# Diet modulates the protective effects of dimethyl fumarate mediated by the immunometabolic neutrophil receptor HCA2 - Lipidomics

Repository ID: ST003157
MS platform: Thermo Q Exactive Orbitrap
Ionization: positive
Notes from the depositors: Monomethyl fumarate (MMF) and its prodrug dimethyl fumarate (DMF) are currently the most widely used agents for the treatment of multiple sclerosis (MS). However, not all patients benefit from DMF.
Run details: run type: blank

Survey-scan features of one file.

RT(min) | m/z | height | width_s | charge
9.14 | 414.270 | 2.9e4 | 22 | -
9.16 | 576.462 | 1.6e5 | 9 | -
9.16 | 512.918 | 8.0e4 | 27 | -
9.16 | 573.590 | 8.0e4 | 8 | -
9.16 | 825.761 | 6.4e4 | 8 | 1
9.16 | 339.155 | 5.7e4 | 24 | -
9.16 | 920.843 | 4.0e4 | 8 | -
9.16 | 389.974 | 3.4e4 | 22 | -
9.16 | 876.804 | 2.9e4 | 5 | -
9.16 | 760.824 | 2.9e4 | 19 | -
9.16 | 813.621 | 2.8e4 | 6 | -
9.16 | 546.489 | 2.7e4 | 4 | -
9.16 | 316.954 | 2.6e4 | 19 | -
9.16 | 632.512 | 2.2e4 | 18 | -
9.18 | 583.434 | 1.2e5 | 9 | 1
9.18 | 509.505 | 5.8e4 | 8 | 1
9.18 | 1194.821 | 3.4e4 | 8 | -
9.18 | 483.381 | 3.3e4 | 6 | -
9.18 | 988.831 | 3.2e4 | 9 | -
9.18 | 927.804 | 2.5e4 | 5 | -
9.18 | 339.346 | 2.3e4 | 19 | -
9.20 | 316.188 | 1.8e5 | 20 | -
9.20 | 749.520 | 3.0e4 | 10 | -
9.20 | 569.455 | 2.7e4 | 10 | -
9.23 | 259.090 | 2.3e4 | 18 | -
9.23 | 849.543 | 2.2e4 | 10 | -
9.25 | 413.266 | 1.0e5 | 41 | -
9.25 | 539.408 | 4.9e4 | 21 | 1
9.25 | 584.564 | 3.3e4 | 19 | -
9.27 | 393.297 | 9.3e4 | 40 | 1
9.27 | 257.303 | 4.3e4 | 26 | -
9.30 | 634.565 | 4.6e4 | 10 | 1
9.30 | 871.863 | 3.1e4 | 9 | 1
9.30 | 540.891 | 2.7e4 | 21 | -
9.35 | 638.611 | 9.7e4 | 10 | 1
9.40 | 726.651 | 2.3e4 | 10 | 1
9.47 | 668.619 | 8.8e4 | 5 | -
9.86 | 1132.524 | 3.0e5 | 8 | -
9.86 | 971.524 | 1.3e5 | 6 | -
9.89 | 929.564 | 2.7e5 | 7 | -
10.16 | 857.597 | 2.1e5 | 12 | -
10.18 | 1115.529 | 2.9e5 | 10 | -
10.18 | 925.584 | 1.7e5 | 8 | -
10.18 | 928.558 | 1.7e5 | 12 | -
10.18 | 902.541 | 1.6e5 | 7 | -
10.18 | 520.435 | 1.4e5 | 12 | -
10.18 | 913.573 | 1.3e5 | 10 | -
10.20 | 788.613 | 1.4e5 | 5 | -
10.20 | 758.569 | 1.4e5 | 48 | -
10.22 | 969.528 | 1.2e5 | 13 | -
10.22 | 553.422 | 6.5e4 | 24 | -
10.25 | 834.555 | 1.5e5 | 12 | -
10.25 | 520.472 | 6.0e4 | 14 | -
10.25 | 515.891 | 5.6e4 | 10 | -
10.25 | 438.912 | 5.0e4 | 10 | -
10.25 | 540.891 | 4.6e4 | 137 | -
10.25 | 670.349 | 3.7e4 | 8 | -
10.25 | 371.239 | 3.7e4 | 14 | -
10.27 | 987.777 | 2.9e5 | 14 | 1
10.27 | 561.450 | 2.3e5 | 10 | 1
10.27 | 1567.107 | 1.5e5 | 8 | 1
10.27 | 966.849 | 1.5e5 | 7 | 1
10.27 | 750.645 | 1.2e5 | 8 | -
10.27 | 490.290 | 6.2e4 | 8 | -
10.27 | 846.591 | 5.7e4 | 10 | -
10.27 | 862.579 | 5.6e4 | 8 | -
10.27 | 597.895 | 5.0e4 | 22 | -
10.27 | 493.480 | 5.0e4 | 10 | -
10.27 | 761.631 | 5.0e4 | 11 | -
10.27 | 997.552 | 4.5e4 | 8 | -
10.27 | 764.540 | 4.3e4 | 7 | -
10.27 | 719.854 | 4.0e4 | 10 | -
10.27 | 918.531 | 4.0e4 | 10 | -
10.27 | 836.556 | 3.5e4 | 11 | -
10.27 | 434.900 | 3.5e4 | 10 | -
10.30 | 602.415 | 1.9e5 | 10 | 1
10.30 | 1138.707 | 1.0e5 | 8 | 1
10.30 | 589.443 | 5.3e4 | 10 | -
10.30 | 724.323 | 5.0e4 | 10 | -
10.30 | 910.564 | 4.2e4 | 10 | -
10.30 | 545.456 | 3.6e4 | 14 | -
10.30 | 573.850 | 3.4e4 | 20 | -
10.30 | 986.516 | 3.3e4 | 5 | -
10.30 | 785.587 | 3.1e4 | 23 | -
10.30 | 665.884 | 2.9e4 | 133 | -
10.30 | 488.956 | 2.3e4 | 46 | -
10.30 | 492.884 | 2.2e4 | 23 | -
10.33 | 572.488 | 2.4e5 | 12 | 1
10.33 | 339.155 | 8.1e4 | 140 | -
10.33 | 608.876 | 4.7e4 | 10 | -
10.36 | 601.444 | 2.2e5 | 8 | 1
10.36 | 579.463 | 2.1e5 | 7 | 1
10.36 | 383.316 | 4.0e4 | 10 | -
10.36 | 583.434 | 3.0e4 | 14 | -
10.36 | 593.418 | 2.4e4 | 10 | -
10.36 | 934.860 | 2.2e4 | 18 | -
10.36 | 648.490 | 2.2e4 | 15 | -
10.36 | 710.861 | 2.2e4 | 26 | -
10.39 | 600.520 | 4.6e4 | 11 | 1
10.39 | 624.521 | 3.2e4 | 8 | -
